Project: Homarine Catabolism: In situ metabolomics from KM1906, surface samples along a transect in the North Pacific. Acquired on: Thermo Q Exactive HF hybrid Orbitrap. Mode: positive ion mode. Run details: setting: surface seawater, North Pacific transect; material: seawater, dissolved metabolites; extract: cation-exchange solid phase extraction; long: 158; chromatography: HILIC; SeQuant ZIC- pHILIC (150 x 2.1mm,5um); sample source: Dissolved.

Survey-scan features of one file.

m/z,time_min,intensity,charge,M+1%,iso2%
360.324,10.03,1.6e4,-,-,-
107.086,10.03,1.5e4,-,-,-
140.037,10.03,1.5e4,-,-,-
251.223,10.03,1.5e4,-,-,-
381.298,10.03,1.5e4,-,-,-
340.348,10.08,2.0e4,-,-,-
268.118,10.08,1.8e4,-,-,-
130.134,10.08,1.7e4,-,-,-
123.117,10.08,1.6e4,-,-,-
154.050,10.10,4.4e4,-,-,-
239.026,10.10,4.1e4,-,-,-
174.998,10.10,1.8e4,-,-,-
392.960,10.10,1.6e4,-,-,-
136.039,10.10,1.5e4,-,-,-
126.053,10.11,3.2e4,-,-,-
176.139,10.11,1.9e4,-,-,-
253.005,10.11,1.9e4,-,-,-
257.037,10.13,4.6e4,-,-,-
297.973,10.13,2.6e4,-,-,-
380.859,10.13,1.6e4,-,-,-
116.127,10.13,1.6e4,-,-,-
218.139,10.13,1.6e4,-,-,-
145.985,10.13,1.6e4,-,-,-
315.984,10.14,1.7e4,-,-,-
205.068,10.16,2.9e4,-,-,-
101.060,10.16,1.5e4,-,-,-
210.077,10.16,1.5e4,-,-,-
157.170,10.18,1.6e4,-,-,-
299.067,10.19,2.0e4,-,-,-
276.995,10.19,1.9e4,-,-,-
291.965,10.19,1.8e4,-,-,-
304.248,10.21,1.5e4,-,-,-
73.085,10.22,1.9e4,-,-,-
222.950,10.22,1.7e4,-,-,-
209.013,10.22,1.5e4,-,-,-
125.082,10.24,1.6e4,-,-,-
71.050,10.24,1.6e4,-,-,-
680.481,10.25,1.6e4,-,-,-
153.077,10.27,1.7e4,-,-,-
107.061,10.27,1.5e4,-,-,-
159.077,10.29,3.1e4,-,-,-
162.076,10.29,2.7e4,-,-,-
136.062,10.29,2.1e4,-,-,-
98.061,10.29,1.5e4,-,-,-
266.101,10.30,2.1e4,-,-,-
261.144,10.30,1.9e4,-,-,-
186.197,10.30,1.9e4,-,-,-
477.869,10.30,1.7e4,-,-,-
160.037,10.32,3.4e4,-,-,-
301.884,10.32,1.5e4,-,-,-
177.064,10.33,5.6e4,-,-,-
90.056,10.33,5.5e4,-,-,-
221.028,10.33,4.1e4,-,-,-
243.009,10.33,1.9e4,-,-,-
473.898,10.33,1.8e4,-,-,-
160.982,10.35,1.7e4,-,-,-
360.150,10.35,1.6e4,-,-,-
174.113,10.35,1.5e4,-,-,-
354.994,10.35,1.4e4,-,-,-
199.046,10.36,7.7e4,-,-,-
196.976,10.36,1.7e4,-,-,-
313.176,10.36,1.6e4,-,-,-
284.295,10.36,1.6e4,-,-,-
134.081,10.38,3.0e4,-,-,-
200.092,10.38,1.8e4,-,-,-
123.117,10.38,1.7e4,-,-,-
124.041,10.38,1.7e4,-,-,-
141.125,10.38,1.7e4,-,-,-
173.129,10.41,1.6e4,-,-,-
141.955,10.44,3.9e4,-,-,-
230.916,10.44,2.8e4,-,-,-
229.118,10.44,1.7e4,-,-,-
146.093,10.44,1.6e4,-,-,-
335.978,10.46,4.2e4,-,-,-
369.135,10.46,2.1e4,-,-,-
340.349,10.46,1.6e4,-,-,-
392.961,10.46,1.6e4,-,-,-
234.918,10.47,6.9e4,-,-,-
436.342,10.47,2.1e4,-,-,-
219.936,10.47,1.7e4,-,-,-
240.918,10.49,7.1e4,-,-,-
120.066,10.49,6.5e4,-,-,-
141.091,10.49,1.8e4,-,-,-
456.883,10.49,1.7e4,-,-,-
120.972,10.49,1.7e4,-,-,-
97.017,10.51,7.0e4,-,-,-
245.020,10.51,4.2e4,-,-,-
208.935,10.51,4.2e4,-,-,-
176.092,10.51,4.0e4,-,-,-
223.038,10.51,4.0e4,-,-,-
291.069,10.51,2.0e4,-,-,-
358.877,10.51,1.9e4,-,-,-
210.076,10.51,1.8e4,-,-,-
164.030,10.51,1.7e4,-,-,-
267.002,10.52,5.1e4,-,-,-
203.103,10.52,3.9e4,-,-,-
422.870,10.52,2.4e4,-,-,-
240.065,10.52,2.3e4,-,-,-
268.893,10.52,2.0e4,-,-,-
447.347,10.52,1.8e4,-,-,-
